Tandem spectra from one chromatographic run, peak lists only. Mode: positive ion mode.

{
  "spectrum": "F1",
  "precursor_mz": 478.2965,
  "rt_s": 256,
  "peakList": [[159.117,68.12],[161.092,75.34],[211.134,78.22],[239.128,100.00],[261.111,95.65],[265.142,76.81],[297.243,63.77],[423.260,59.42],[443.259,88.38],[475.263,60.84]]
}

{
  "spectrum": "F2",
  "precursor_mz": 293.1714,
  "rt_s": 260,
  "peakList": [[83.048,25.42],[95.050,28.81],[112.072,26.27],[123.040,33.89],[135.117,25.42],[139.111,27.12],[217.084,25.42],[257.181,33.89],[277.215,28.81],[293.168,100.00]]
}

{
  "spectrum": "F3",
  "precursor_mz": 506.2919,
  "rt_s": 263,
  "peakList": [[187.131,38.45],[189.094,39.87],[191.103,34.96],[227.127,43.36],[245.136,100.00],[283.151,38.45],[301.163,48.95],[341.199,37.77],[453.246,31.47],[471.255,78.32]]
}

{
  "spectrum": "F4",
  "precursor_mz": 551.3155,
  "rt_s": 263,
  "peakList": [[184.073,65.62],[245.145,38.94],[291.159,59.52],[409.218,44.26],[515.304,35.89],[533.320,36.65],[533.338,35.11],[549.301,79.39],[549.339,96.92],[551.315,100.00]]
}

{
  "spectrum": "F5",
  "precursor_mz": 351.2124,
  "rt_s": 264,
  "peakList": [[159.111,16.13],[193.161,14.51],[217.157,12.90],[221.137,12.50],[251.241,13.71],[271.154,13.71],[291.071,14.92],[297.182,13.71],[333.243,13.71],[351.211,100.00]]
}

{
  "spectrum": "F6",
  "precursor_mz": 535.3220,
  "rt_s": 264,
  "peakList": [[149.096,11.79],[177.055,18.92],[179.132,9.58],[184.105,9.34],[195.069,10.57],[249.140,11.55],[327.157,9.34],[331.195,11.55],[533.309,40.28],[535.322,100.00]]
}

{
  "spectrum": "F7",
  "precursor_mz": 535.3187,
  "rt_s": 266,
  "peakList": [[214.101,18.23],[259.220,17.76],[360.221,20.09],[379.204,20.09],[401.208,20.56],[419.194,22.42],[421.173,19.15],[532.322,21.96],[533.301,45.80],[535.321,100.00]]
}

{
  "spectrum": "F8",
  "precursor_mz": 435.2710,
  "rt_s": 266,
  "peakList": [[95.087,10.14],[211.099,12.39],[245.142,11.71],[277.184,11.49],[319.157,11.49],[417.270,14.87],[418.272,14.42],[433.223,17.57],[433.261,31.76],[435.274,100.00]]
}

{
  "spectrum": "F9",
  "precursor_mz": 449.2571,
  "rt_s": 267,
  "peakList": [[117.085,16.27],[139.055,25.39],[249.143,24.60],[333.173,15.87],[385.239,16.66],[403.280,26.98],[415.239,17.07],[447.232,46.44],[447.272,17.46],[449.257,100.00]]
}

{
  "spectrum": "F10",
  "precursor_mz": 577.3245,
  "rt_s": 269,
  "peakList": [[271.180,74.66],[337.115,60.76],[375.225,55.67],[387.238,69.58],[557.302,94.87],[559.313,68.32],[559.346,100.00],[561.328,60.76],[575.316,92.35],[575.357,56.93]]
}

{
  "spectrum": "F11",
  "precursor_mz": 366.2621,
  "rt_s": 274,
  "peakList": [[123.076,10.51],[135.115,10.51],[158.085,23.99],[267.165,18.60],[283.149,11.59],[331.222,12.67],[348.253,23.72],[349.264,22.38],[351.214,11.32],[366.264,100.00]]
}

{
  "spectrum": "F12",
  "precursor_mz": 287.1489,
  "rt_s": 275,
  "peakList": [[101.056,16.13],[113.059,100.00],[117.052,16.66],[152.121,17.20],[153.167,18.82],[154.097,22.58],[235.208,16.66],[243.126,21.51],[268.211,15.59],[272.192,18.82]]
}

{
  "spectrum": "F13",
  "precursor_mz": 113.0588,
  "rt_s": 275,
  "peakList": [[96.080,20.90],[113.061,100.00]]
}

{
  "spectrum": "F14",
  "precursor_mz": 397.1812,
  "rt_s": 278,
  "peakList": [[109.097,18.70],[125.093,14.34],[209.151,18.70],[211.134,20.43],[240.229,14.78],[280.187,17.82],[361.221,16.09],[378.264,20.87],[395.266,20.00],[397.186,100.00]]
}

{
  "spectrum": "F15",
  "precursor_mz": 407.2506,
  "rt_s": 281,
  "peakList": [[123.122,8.87],[127.080,8.15],[139.051,37.65],[155.145,12.47],[163.113,11.03],[177.163,8.87],[253.189,9.11],[292.228,9.35],[405.657,8.39],[407.253,100.00]]
}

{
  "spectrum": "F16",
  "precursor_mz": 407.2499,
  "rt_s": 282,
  "peakList": [[128.076,24.85],[139.051,35.16],[161.097,23.63],[199.135,23.03],[279.164,26.05],[301.127,22.42],[371.204,23.03],[405.184,32.13],[405.217,24.24],[407.254,100.00]]
}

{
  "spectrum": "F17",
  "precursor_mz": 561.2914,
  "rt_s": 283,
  "peakList": [[227.129,78.32],[245.133,60.25],[319.167,59.03],[373.185,79.54],[387.207,79.54],[415.231,56.64],[421.254,61.43],[543.270,100.00],[543.315,100.00],[559.345,60.25]]
}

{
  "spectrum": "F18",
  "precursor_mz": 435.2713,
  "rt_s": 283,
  "peakList": [[125.094,25.78],[153.095,35.06],[189.114,18.55],[209.081,18.55],[245.132,24.23],[317.150,18.55],[415.282,24.74],[433.218,30.42],[433.255,45.87],[435.276,100.00]]
}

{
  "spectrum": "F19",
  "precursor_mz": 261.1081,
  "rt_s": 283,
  "peakList": [[105.034,19.40],[123.113,16.97],[155.110,15.15],[159.116,18.18],[173.133,32.74],[183.126,21.81],[184.071,18.79],[207.188,16.97],[225.140,18.79],[261.110,100.00]]
}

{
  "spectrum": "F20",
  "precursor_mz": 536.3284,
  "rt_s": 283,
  "peakList": [[177.058,28.70],[184.072,100.00],[267.145,24.54],[336.196,25.92],[393.232,24.54],[419.244,37.51],[518.325,45.83],[533.251,25.92],[534.315,35.18],[536.327,32.39]]
}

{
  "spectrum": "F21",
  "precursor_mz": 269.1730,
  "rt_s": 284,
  "peakList": [[123.124,12.55],[139.116,12.55],[171.104,12.55],[175.151,13.68],[217.189,14.45],[223.129,63.48],[251.204,27.76],[253.075,14.45],[267.158,12.55],[269.172,100.00]]
}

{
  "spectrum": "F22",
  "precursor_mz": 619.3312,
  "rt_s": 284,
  "peakList": [[151.076,54.59],[171.100,41.14],[193.086,41.85],[227.130,96.44],[335.221,40.43],[413.216,49.63],[415.232,100.00],[416.242,37.60],[431.222,63.82],[583.304,57.47]]
}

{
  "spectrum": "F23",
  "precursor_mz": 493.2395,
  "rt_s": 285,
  "peakList": [[139.057,9.38],[166.092,9.61],[188.111,10.82],[211.129,11.30],[247.132,13.46],[394.206,10.58],[457.291,16.35],[477.319,10.82],[491.299,11.54],[493.237,100.00]]
}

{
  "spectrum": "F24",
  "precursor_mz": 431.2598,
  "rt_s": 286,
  "peakList": [[125.096,28.00],[139.053,30.40],[177.128,27.20],[227.127,74.41],[245.138,100.00],[295.200,30.40],[395.281,42.41],[397.258,54.39],[412.294,32.79],[413.254,39.99]]
}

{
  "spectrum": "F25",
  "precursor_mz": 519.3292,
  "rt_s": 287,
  "peakList": [[135.081,13.82],[319.183,10.84],[380.718,10.84],[461.281,12.73],[467.312,12.73],[501.297,15.17],[503.353,21.68],[517.283,26.03],[517.314,43.36],[519.327,100.00]]
}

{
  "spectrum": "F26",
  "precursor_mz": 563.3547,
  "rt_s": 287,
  "peakList": [[143.109,21.77],[213.112,19.56],[227.125,33.57],[316.717,14.39],[379.206,14.76],[509.320,25.10],[547.308,24.72],[547.367,21.03],[561.342,42.43],[563.353,100.00]]
}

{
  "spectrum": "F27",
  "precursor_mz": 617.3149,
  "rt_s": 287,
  "peakList": [[167.072,40.41],[171.102,42.46],[189.113,39.04],[227.129,100.00],[245.141,55.47],[397.217,52.05],[411.200,75.34],[413.211,34.25],[415.233,71.92],[581.294,57.52]]
}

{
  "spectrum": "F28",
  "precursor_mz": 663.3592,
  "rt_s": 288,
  "peakList": [[189.111,65.28],[227.126,100.00],[228.133,47.92],[363.179,44.63],[415.234,61.96],[457.239,50.39],[475.251,68.60],[627.333,72.71],[646.342,51.22],[661.392,66.11]]
}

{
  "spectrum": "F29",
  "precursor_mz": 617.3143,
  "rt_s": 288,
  "peakList": [[171.101,46.36],[189.110,34.64],[227.128,100.00],[245.142,31.84],[401.217,45.24],[411.204,29.61],[431.223,36.30],[555.310,34.08],[581.301,82.67],[598.316,31.84]]
}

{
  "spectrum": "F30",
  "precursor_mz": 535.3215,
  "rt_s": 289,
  "peakList": [[184.076,59.86],[245.138,44.58],[289.142,33.76],[335.178,49.05],[355.194,33.13],[387.237,34.40],[516.314,54.79],[519.322,45.21],[533.305,96.19],[535.323,100.00]]
}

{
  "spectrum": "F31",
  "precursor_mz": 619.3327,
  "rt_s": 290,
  "peakList": [[165.091,52.79],[171.101,100.00],[189.114,72.01],[227.128,84.02],[429.249,68.83],[431.229,56.82],[432.232,80.00],[555.308,54.41],[601.325,83.18],[617.370,65.59]]
}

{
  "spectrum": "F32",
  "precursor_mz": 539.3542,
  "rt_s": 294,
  "peakList": [[125.095,71.68],[209.153,45.83],[231.178,52.49],[243.126,40.84],[245.134,52.49],[277.165,42.50],[277.196,39.16],[505.293,53.32],[521.342,100.00],[537.336,77.49]]
}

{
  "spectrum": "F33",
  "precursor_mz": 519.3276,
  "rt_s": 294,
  "peakList": [[184.072,19.92],[237.143,19.19],[277.144,20.30],[359.242,57.57],[360.243,21.03],[465.325,25.10],[503.244,19.92],[503.337,28.05],[517.306,51.27],[519.328,100.00]]
}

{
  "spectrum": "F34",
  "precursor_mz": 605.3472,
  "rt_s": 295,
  "peakList": [[165.091,47.83],[189.109,46.09],[227.129,98.24],[245.138,100.00],[275.143,40.87],[331.806,40.87],[333.209,44.34],[423.197,45.21],[569.300,47.83],[603.382,99.12]]
}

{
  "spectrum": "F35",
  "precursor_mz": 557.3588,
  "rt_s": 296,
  "peakList": [[189.110,51.90],[213.110,57.71],[227.126,100.00],[231.120,32.69],[355.209,53.37],[373.217,40.38],[387.233,64.40],[415.236,35.11],[525.308,46.14],[543.318,85.60]]
}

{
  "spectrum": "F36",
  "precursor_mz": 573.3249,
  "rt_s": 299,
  "peakList": [[153.090,35.21],[189.111,42.33],[227.127,44.58],[369.224,41.58],[385.221,41.94],[413.218,67.43],[414.221,36.69],[555.317,100.00],[556.315,32.20],[570.361,27.34]]
}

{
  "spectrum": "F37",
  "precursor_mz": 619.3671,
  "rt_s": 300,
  "peakList": [[209.117,45.63],[245.134,100.00],[255.145,31.54],[425.258,33.54],[567.359,36.23],[581.329,56.40],[583.345,38.26],[599.341,42.29],[601.348,38.92],[617.360,91.94]]
}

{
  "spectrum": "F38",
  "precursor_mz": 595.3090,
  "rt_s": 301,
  "peakList": [[125.098,31.23],[184.076,26.59],[209.078,57.81],[231.132,26.00],[295.229,23.12],[297.187,24.85],[593.290,30.05],[593.334,50.29],[593.407,37.57],[595.312,100.00]]
}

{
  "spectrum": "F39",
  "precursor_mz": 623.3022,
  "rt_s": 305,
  "peakList": [[227.125,7.24],[228.129,7.95],[267.124,7.24],[435.199,27.12],[437.211,12.36],[567.318,7.95],[620.391,12.65],[621.319,9.09],[621.378,14.92],[623.303,100.00]]
}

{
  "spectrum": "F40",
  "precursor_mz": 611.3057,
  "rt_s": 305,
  "peakList": [[143.135,21.28],[198.086,29.25],[227.126,55.86],[314.139,22.88],[421.243,28.74],[595.347,28.20],[608.351,23.40],[609.321,34.57],[609.368,31.37],[611.303,100.00]]
}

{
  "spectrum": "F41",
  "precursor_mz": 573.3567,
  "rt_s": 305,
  "peakList": [[163.113,31.23],[175.112,29.64],[227.127,78.32],[245.139,100.00],[293.211,67.19],[399.235,33.33],[415.236,60.30],[455.271,32.28],[555.350,35.45],[556.352,58.74]]
}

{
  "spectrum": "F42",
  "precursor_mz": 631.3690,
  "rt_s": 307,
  "peakList": [[109.066,57.81],[227.127,77.98],[245.139,100.00],[369.227,78.91],[387.234,96.34],[443.221,66.06],[471.259,85.30],[613.359,60.55],[614.361,65.14],[615.366,56.88]]
}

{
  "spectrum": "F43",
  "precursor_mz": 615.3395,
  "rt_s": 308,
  "peakList": [[175.115,54.25],[189.114,95.75],[209.119,65.97],[227.127,100.00],[245.072,59.57],[258.118,61.72],[579.390,52.15],[583.319,52.15],[599.336,59.57],[613.296,96.83]]
}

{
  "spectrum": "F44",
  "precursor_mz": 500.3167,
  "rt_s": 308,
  "peakList": [[151.110,36.35],[183.105,39.16],[195.101,37.77],[203.112,27.27],[209.112,27.98],[265.160,27.27],[295.192,100.00],[296.195,34.96],[443.326,32.18],[463.302,28.66]]
}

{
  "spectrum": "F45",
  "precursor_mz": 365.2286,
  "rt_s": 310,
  "peakList": [[153.090,21.12],[171.103,21.12],[189.144,19.87],[191.107,24.84],[212.095,19.87],[228.058,21.74],[237.049,32.30],[345.189,19.87],[350.237,21.12],[365.226,100.00]]
}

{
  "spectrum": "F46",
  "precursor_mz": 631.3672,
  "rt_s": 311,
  "peakList": [[127.080,48.34],[227.127,100.00],[283.150,72.85],[370.228,45.04],[387.237,55.62],[443.265,60.94],[453.245,45.70],[596.342,49.00],[613.348,46.36],[629.394,45.04]]
}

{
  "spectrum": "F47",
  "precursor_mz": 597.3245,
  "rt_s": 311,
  "peakList": [[99.081,25.34],[209.124,23.94],[295.156,20.65],[343.229,23.01],[438.217,22.07],[563.401,25.83],[577.368,21.13],[594.332,21.59],[595.346,45.53],[597.333,100.00]]
}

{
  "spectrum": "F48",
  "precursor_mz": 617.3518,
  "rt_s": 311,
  "peakList": [[167.110,81.54],[171.102,80.25],[227.129,72.33],[245.136,100.00],[295.197,81.54],[415.236,73.67],[581.337,86.79],[585.326,84.17],[599.352,84.17],[615.329,88.12]]
}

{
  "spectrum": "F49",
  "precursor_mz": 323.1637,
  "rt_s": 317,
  "peakList": [[123.082,19.30],[161.062,20.62],[176.089,27.20],[183.150,17.10],[185.094,24.12],[189.096,17.10],[231.136,19.30],[259.166,24.12],[321.206,25.44],[323.165,100.00]]
}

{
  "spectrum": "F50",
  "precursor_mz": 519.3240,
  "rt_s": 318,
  "peakList": [[126.098,82.56],[135.082,91.28],[165.087,93.46],[199.130,69.53],[256.155,95.64],[291.156,86.92],[320.190,89.10],[483.332,80.39],[485.329,97.82],[517.307,100.00]]
}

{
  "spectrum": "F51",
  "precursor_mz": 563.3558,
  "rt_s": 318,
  "peakList": [[172.081,15.12],[213.109,15.50],[245.138,17.35],[259.127,17.71],[311.200,18.08],[391.220,19.56],[447.268,16.60],[527.323,25.10],[561.339,71.24],[563.357,100.00]]
}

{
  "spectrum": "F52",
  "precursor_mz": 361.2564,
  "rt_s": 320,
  "peakList": [[127.112,26.32],[135.082,29.32],[154.921,29.32],[163.073,34.59],[165.090,30.83],[183.099,41.36],[201.147,100.00],[203.143,28.56],[217.142,96.24],[343.250,69.19]]
}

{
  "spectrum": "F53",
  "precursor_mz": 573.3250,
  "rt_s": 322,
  "peakList": [[149.060,45.92],[171.101,38.75],[227.128,100.00],[245.139,40.67],[337.105,57.91],[367.209,44.51],[385.218,79.44],[415.234,37.33],[555.315,45.92],[556.323,40.67]]
}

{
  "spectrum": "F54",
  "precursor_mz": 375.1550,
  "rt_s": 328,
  "peakList": [[115.075,10.47],[125.096,10.19],[149.059,100.00],[150.063,11.02],[191.109,9.92],[197.117,11.30],[210.105,13.22],[275.143,11.02],[315.117,13.50],[373.175,11.30]]
}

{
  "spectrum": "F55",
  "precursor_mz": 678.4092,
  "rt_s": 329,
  "peakList": [[227.132,37.50],[245.226,34.57],[263.239,47.80],[337.108,67.63],[337.276,50.73],[355.284,100.00],[365.138,97.07],[365.201,47.07],[499.290,36.77],[675.353,41.19]]
}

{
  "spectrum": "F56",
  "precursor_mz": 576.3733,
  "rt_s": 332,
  "peakList": [[125.094,83.59],[171.107,43.43],[183.105,81.15],[227.126,100.00],[261.108,68.02],[295.224,45.09],[337.107,53.27],[369.223,54.10],[401.211,44.26],[555.355,71.29]]
}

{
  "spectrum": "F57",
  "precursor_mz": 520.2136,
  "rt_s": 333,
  "peakList": [[149.061,100.00],[150.064,24.63],[189.112,30.91],[193.087,62.79],[293.104,84.08],[321.181,21.74],[337.126,26.56],[349.243,24.16],[360.277,40.58],[505.323,28.98]]
}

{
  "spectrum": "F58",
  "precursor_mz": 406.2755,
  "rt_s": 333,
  "peakList": [[115.039,28.56],[189.108,22.85],[191.105,24.28],[302.696,24.28],[354.162,23.57],[362.227,23.57],[371.245,100.00],[389.685,22.85],[392.288,23.57],[397.726,22.85]]
}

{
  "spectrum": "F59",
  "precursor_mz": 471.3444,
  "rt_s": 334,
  "peakList": [[99.047,31.93],[285.194,30.25],[305.255,31.93],[317.356,30.25],[324.243,31.10],[353.255,32.76],[371.178,31.10],[435.348,36.13],[453.329,38.65],[471.343,100.00]]
}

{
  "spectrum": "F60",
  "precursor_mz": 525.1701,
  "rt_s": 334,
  "peakList": [[87.043,7.95],[108.090,8.75],[149.088,7.95],[211.171,10.53],[253.145,7.95],[275.198,9.94],[279.200,8.75],[323.208,7.95],[491.363,10.74],[525.174,100.00]]
}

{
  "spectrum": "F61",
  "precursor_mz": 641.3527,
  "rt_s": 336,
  "peakList": [[123.080,48.73],[163.111,47.90],[227.130,100.00],[333.203,44.53],[337.099,42.02],[397.220,42.02],[399.233,42.02],[453.253,60.50],[605.407,41.19],[623.343,49.58]]
}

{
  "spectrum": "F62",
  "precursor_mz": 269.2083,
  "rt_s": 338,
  "peakList": [[81.067,9.97],[95.052,8.83],[95.084,10.83],[109.102,9.12],[125.098,8.54],[136.088,8.26],[167.102,9.97],[235.206,9.12],[251.200,10.54],[269.209,100.00]]
}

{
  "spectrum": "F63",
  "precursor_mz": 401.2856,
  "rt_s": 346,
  "peakList": [[95.086,16.59],[121.102,25.37],[127.075,14.15],[189.111,15.61],[201.147,28.78],[236.128,15.61],[339.271,16.10],[361.232,15.12],[385.256,22.44],[401.287,100.00]]
}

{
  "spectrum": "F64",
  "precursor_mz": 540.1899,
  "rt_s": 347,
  "peakList": [[143.105,17.54],[165.090,18.46],[227.136,16.61],[267.167,15.69],[272.220,20.93],[347.107,20.00],[521.345,29.85],[524.360,15.69],[538.304,17.54],[540.194,100.00]]
}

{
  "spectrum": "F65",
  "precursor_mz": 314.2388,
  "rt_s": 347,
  "peakList": [[91.052,33.65],[119.083,33.65],[149.060,86.15],[156.111,36.64],[158.093,33.65],[167.210,33.65],[211.122,32.67],[249.222,46.52],[255.235,35.63],[314.242,100.00]]
}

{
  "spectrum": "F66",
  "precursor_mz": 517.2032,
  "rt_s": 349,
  "peakList": [[135.068,31.96],[138.100,29.52],[138.126,32.79],[149.060,100.00],[167.097,30.32],[227.131,31.96],[233.099,36.89],[307.118,55.76],[371.235,39.36],[515.352,29.52]]
}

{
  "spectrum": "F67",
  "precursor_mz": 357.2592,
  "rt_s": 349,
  "peakList": [[89.021,8.72],[121.095,8.99],[137.124,8.72],[148.066,14.44],[175.105,10.63],[193.122,10.63],[219.107,8.99],[219.222,10.08],[355.144,13.62],[357.260,100.00]]
}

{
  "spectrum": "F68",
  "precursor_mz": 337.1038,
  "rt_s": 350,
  "peakList": [[81.062,16.76],[107.087,18.43],[151.071,18.99],[195.121,29.05],[213.146,15.64],[222.169,18.99],[238.139,16.76],[319.221,18.99],[335.309,16.20],[337.104,100.00]]
}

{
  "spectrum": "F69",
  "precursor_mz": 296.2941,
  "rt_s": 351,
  "peakList": [[151.162,22.55],[160.120,17.35],[167.094,20.23],[198.139,16.76],[201.155,16.76],[217.198,16.76],[243.172,18.49],[254.166,17.92],[277.220,21.39],[296.293,100.00]]
}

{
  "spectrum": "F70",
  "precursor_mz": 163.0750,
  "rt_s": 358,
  "peakList": [[105.034,66.94],[106.039,27.95],[108.942,14.40],[163.073,100.00]]
}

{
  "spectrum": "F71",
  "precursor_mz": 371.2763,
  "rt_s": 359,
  "peakList": [[107.071,16.75],[109.015,17.24],[143.109,19.21],[147.110,18.23],[187.131,16.75],[275.255,24.63],[350.196,16.75],[354.302,25.61],[355.217,30.54],[371.275,100.00]]
}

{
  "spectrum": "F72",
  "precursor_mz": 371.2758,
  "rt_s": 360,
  "peakList": [[95.052,26.10],[107.068,19.87],[128.117,21.74],[147.118,20.50],[167.081,24.84],[229.152,34.79],[275.261,25.46],[279.232,25.46],[353.270,31.67],[371.279,100.00]]
}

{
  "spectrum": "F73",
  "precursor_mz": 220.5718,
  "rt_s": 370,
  "peakList": [[105.036,100.00],[163.080,22.12],[164.073,16.81],[173.052,18.58],[179.003,45.14],[196.994,21.24],[197.027,18.58],[199.000,21.24],[201.127,15.93],[215.025,33.62]]
}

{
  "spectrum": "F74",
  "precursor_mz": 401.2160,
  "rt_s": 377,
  "peakList": [[141.024,22.17],[159.029,32.62],[169.012,53.03],[187.024,100.00],[215.017,49.12],[216.018,25.66],[243.088,22.61],[271.079,40.43],[296.131,17.40],[299.148,22.61]]
}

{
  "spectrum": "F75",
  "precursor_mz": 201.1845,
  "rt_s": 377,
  "peakList": [[89.061,27.27],[95.048,20.98],[103.062,18.88],[109.083,18.88],[121.086,9.79],[159.969,11.89],[163.145,13.99],[183.107,22.38],[183.142,18.18],[201.181,100.00]]
}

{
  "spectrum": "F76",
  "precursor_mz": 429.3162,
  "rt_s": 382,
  "peakList": [[123.117,17.57],[155.108,17.57],[165.093,26.83],[171.098,15.61],[271.125,16.10],[304.098,20.00],[377.996,21.46],[394.271,17.08],[410.142,16.59],[429.322,100.00]]
}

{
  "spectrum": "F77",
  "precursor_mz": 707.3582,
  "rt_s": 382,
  "peakList": [[435.271,9.78],[587.414,19.19],[588.421,11.62],[605.416,9.04],[606.423,11.99],[607.424,11.99],[627.474,11.44],[628.467,10.33],[705.463,26.76],[707.362,100.00]]
}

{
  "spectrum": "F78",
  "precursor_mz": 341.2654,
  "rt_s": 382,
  "peakList": [[83.048,14.34],[118.077,15.14],[123.122,13.15],[163.074,29.08],[175.112,12.35],[209.067,11.95],[240.233,14.75],[285.223,14.75],[335.219,12.35],[341.268,100.00]]
}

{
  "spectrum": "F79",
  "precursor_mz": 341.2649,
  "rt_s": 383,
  "peakList": [[83.088,14.88],[127.113,11.57],[163.075,65.28],[219.207,14.05],[227.081,14.88],[240.209,12.40],[245.164,11.57],[266.237,12.81],[307.286,13.22],[341.264,100.00]]
}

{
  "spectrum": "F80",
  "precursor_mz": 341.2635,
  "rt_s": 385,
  "peakList": [[93.068,13.90],[99.078,13.90],[127.068,13.45],[163.074,32.28],[177.128,14.36],[240.233,15.25],[255.090,13.90],[265.255,13.45],[283.268,13.45],[341.266,100.00]]
}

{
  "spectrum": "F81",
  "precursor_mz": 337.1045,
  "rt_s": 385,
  "peakList": [[105.061,28.34],[243.194,32.50],[243.228,26.66],[294.909,23.33],[297.170,31.67],[301.218,34.16],[319.285,34.16],[320.288,26.66],[335.181,27.49],[337.103,100.00]]
}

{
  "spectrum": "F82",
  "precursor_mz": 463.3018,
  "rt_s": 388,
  "peakList": [[121.104,12.18],[133.085,29.52],[145.100,14.76],[157.120,12.18],[317.710,12.92],[351.069,14.39],[362.716,12.92],[385.295,21.77],[461.326,16.24],[463.304,100.00]]
}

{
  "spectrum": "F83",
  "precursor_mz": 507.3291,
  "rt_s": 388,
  "peakList": [[85.101,14.53],[107.087,12.84],[121.055,15.54],[133.090,17.91],[163.110,12.16],[261.193,13.85],[276.148,12.50],[352.690,12.50],[429.349,15.54],[507.329,100.00]]
}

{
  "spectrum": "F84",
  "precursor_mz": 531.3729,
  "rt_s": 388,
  "peakList": [[89.059,95.32],[133.086,84.38],[177.118,89.06],[203.146,60.94],[233.079,67.17],[301.270,79.70],[512.362,85.96],[529.317,62.49],[529.361,100.00],[529.663,62.49]]
}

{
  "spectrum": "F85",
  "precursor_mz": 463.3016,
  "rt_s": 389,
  "peakList": [[89.058,27.00],[111.078,21.50],[113.134,23.50],[133.087,24.50],[135.116,16.50],[177.113,22.00],[183.191,17.00],[283.172,24.50],[461.270,33.50],[463.301,100.00]]
}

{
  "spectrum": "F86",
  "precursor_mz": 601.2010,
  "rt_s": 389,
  "peakList": [[137.136,10.10],[169.194,9.34],[229.139,8.59],[233.077,11.36],[268.138,12.12],[300.248,9.09],[381.091,19.45],[421.111,9.34],[479.171,11.11],[601.206,100.00]]
}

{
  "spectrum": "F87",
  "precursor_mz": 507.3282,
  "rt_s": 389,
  "peakList": [[85.100,17.04],[95.081,17.04],[109.098,21.08],[134.091,33.18],[146.095,17.49],[151.074,17.49],[177.113,19.29],[429.315,25.12],[487.363,24.22],[507.331,100.00]]
}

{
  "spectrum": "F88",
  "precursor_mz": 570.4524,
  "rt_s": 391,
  "peakList": [[134.089,19.79],[177.109,16.32],[193.086,14.59],[195.101,13.89],[210.188,20.14],[275.150,14.59],[551.417,16.32],[553.432,24.30],[568.432,23.61],[570.456,100.00]]
}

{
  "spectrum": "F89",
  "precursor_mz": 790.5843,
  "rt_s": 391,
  "peakList": [[89.061,12.61],[117.098,11.41],[133.085,24.62],[149.125,10.81],[157.091,11.41],[177.113,12.92],[221.193,10.81],[321.245,10.81],[788.461,18.92],[790.588,100.00]]
}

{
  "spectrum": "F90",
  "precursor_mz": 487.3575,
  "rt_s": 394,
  "peakList": [[109.101,2.99],[133.082,6.47],[171.116,2.67],[177.110,4.53],[232.120,2.91],[251.171,3.31],[261.243,3.64],[273.230,2.75],[485.348,5.58],[487.359,100.00]]
}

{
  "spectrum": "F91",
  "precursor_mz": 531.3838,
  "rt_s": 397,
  "peakList": [[107.085,2.35],[127.142,2.85],[161.140,2.71],[188.091,2.99],[309.196,2.99],[495.363,2.42],[508.336,2.64],[528.432,4.49],[529.367,4.56],[531.385,100.00]]
}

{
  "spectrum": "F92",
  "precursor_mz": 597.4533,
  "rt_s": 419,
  "peakList": [[133.084,79.05],[173.996,72.07],[237.148,88.38],[264.178,72.07],[265.053,100.00],[281.098,76.76],[351.155,74.41],[362.170,76.76],[387.224,79.05],[509.397,74.41]]
}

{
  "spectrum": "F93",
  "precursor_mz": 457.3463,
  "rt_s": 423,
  "peakList": [[103.040,10.61],[123.082,10.93],[177.113,10.93],[221.117,10.61],[253.155,11.90],[271.230,10.29],[358.202,10.93],[442.325,9.97],[455.347,14.79],[457.348,100.00]]
}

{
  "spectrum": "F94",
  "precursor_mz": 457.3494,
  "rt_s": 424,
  "peakList": [[88.038,9.92],[132.087,9.64],[137.129,9.09],[139.076,9.64],[204.149,9.37],[231.118,10.19],[329.219,8.26],[378.097,8.26],[435.146,8.81],[457.349,100.00]]
}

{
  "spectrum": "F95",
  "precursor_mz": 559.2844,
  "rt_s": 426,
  "peakList": [[107.092,10.00],[133.087,29.15],[151.069,11.15],[175.112,10.28],[253.164,10.86],[415.320,10.57],[440.354,10.28],[479.397,31.71],[480.392,12.00],[559.288,100.00]]
}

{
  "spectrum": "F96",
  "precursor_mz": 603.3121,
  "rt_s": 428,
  "peakList": [[195.056,5.36],[264.262,5.36],[293.178,4.71],[483.365,13.88],[484.376,5.24],[523.347,4.97],[523.415,13.48],[524.359,4.45],[600.357,4.71],[603.313,100.00]]
}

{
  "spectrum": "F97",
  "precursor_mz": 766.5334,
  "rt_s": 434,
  "peakList": [[113.135,4.10],[133.087,4.94],[177.114,4.10],[560.289,4.41],[672.522,5.88],[719.465,3.99],[747.339,4.94],[762.586,3.78],[763.527,3.68],[766.539,100.00]]
}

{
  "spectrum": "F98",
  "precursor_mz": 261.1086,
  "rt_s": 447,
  "peakList": [[115.961,23.25],[209.147,14.73],[225.132,15.50],[253.265,17.83],[259.239,24.80],[261.109,100.00]]
}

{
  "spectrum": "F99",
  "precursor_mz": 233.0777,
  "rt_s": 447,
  "peakList": [[199.031,14.42],[213.039,18.92],[215.131,15.32],[222.086,13.51],[233.079,100.00]]
}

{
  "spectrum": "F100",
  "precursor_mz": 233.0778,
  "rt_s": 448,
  "peakList": [[117.962,15.91],[123.044,17.42],[129.090,15.91],[233.077,100.00]]
}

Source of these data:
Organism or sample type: Homo sapiens
MS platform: maXis
Preparation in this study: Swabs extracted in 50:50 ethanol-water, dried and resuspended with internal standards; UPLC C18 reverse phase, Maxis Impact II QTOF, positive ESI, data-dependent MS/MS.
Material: skin swab, lower back
Method: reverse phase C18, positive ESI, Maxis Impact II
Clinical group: healthy
Time: Week 12
Study: Lululemon clothes study
Accession: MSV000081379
